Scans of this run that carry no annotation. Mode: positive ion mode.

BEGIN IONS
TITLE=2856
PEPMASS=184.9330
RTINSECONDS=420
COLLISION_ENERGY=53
55.6504 593
63.2529 767
66.6891 661
71.1532 724
76.5272 853
120.9653 999
127.5409 802
155.9653 814
END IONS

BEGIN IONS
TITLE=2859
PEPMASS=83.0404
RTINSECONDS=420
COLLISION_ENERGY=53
50.5809 780
51.3342 890
60.9425 999
67.9734 958
END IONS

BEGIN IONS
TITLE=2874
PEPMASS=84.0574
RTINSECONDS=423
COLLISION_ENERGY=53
53.0027 877
56.0500 536
68.9147 372
74.0967 345
84.0559 999
END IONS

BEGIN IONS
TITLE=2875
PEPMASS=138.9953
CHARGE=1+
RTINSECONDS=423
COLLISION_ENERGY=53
54.0039 396
56.9425 516
57.0451 679
98.0601 651
121.0397 999
END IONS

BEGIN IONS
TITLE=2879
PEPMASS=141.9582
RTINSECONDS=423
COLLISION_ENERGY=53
100.0756 462
101.0729 156
101.0792 999
139.9742 95
END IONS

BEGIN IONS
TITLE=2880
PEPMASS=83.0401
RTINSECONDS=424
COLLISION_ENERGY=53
55.6050 677
65.5313 854
73.7782 999
END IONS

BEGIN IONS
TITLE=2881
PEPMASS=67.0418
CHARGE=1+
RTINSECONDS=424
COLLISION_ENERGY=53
55.6669 999
END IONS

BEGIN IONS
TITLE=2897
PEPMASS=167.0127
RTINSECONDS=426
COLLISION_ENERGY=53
56.4325 482
73.5108 410
73.5164 434
73.5204 385
81.0449 999
84.9597 880
86.1996 485
92.0011 570
164.4861 478
END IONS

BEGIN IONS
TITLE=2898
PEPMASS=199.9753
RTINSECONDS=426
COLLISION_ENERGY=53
53.0834 359
91.9994 859
92.0050 999
111.0505 479
184.8280 478
195.9350 489
END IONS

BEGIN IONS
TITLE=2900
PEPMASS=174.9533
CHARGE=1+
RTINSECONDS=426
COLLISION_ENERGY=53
58.9114 215
66.9186 228
92.0016 999
107.9506 302
120.1542 268
END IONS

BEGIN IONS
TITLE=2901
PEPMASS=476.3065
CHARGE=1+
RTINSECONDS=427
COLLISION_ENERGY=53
72.8872 115
86.8869 123
89.0600 537
92.0000 170
92.0049 214
195.1175 168
199.0061 137
459.2825 535
470.8331 146
476.3075 999
END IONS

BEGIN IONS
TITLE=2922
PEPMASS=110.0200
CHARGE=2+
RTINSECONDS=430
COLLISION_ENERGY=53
58.8426 123
68.7575 103
69.0450 337
72.9372 286
77.9989 138
87.0041 999
90.9480 210
96.0095 238
98.5121 825
104.3769 120
104.6758 106
110.0203 192
113.9638 760
131.9746 173
154.9907 128
162.6553 126
END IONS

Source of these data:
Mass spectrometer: Thermo Q Exactive Orbitrap
Run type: blank
Study: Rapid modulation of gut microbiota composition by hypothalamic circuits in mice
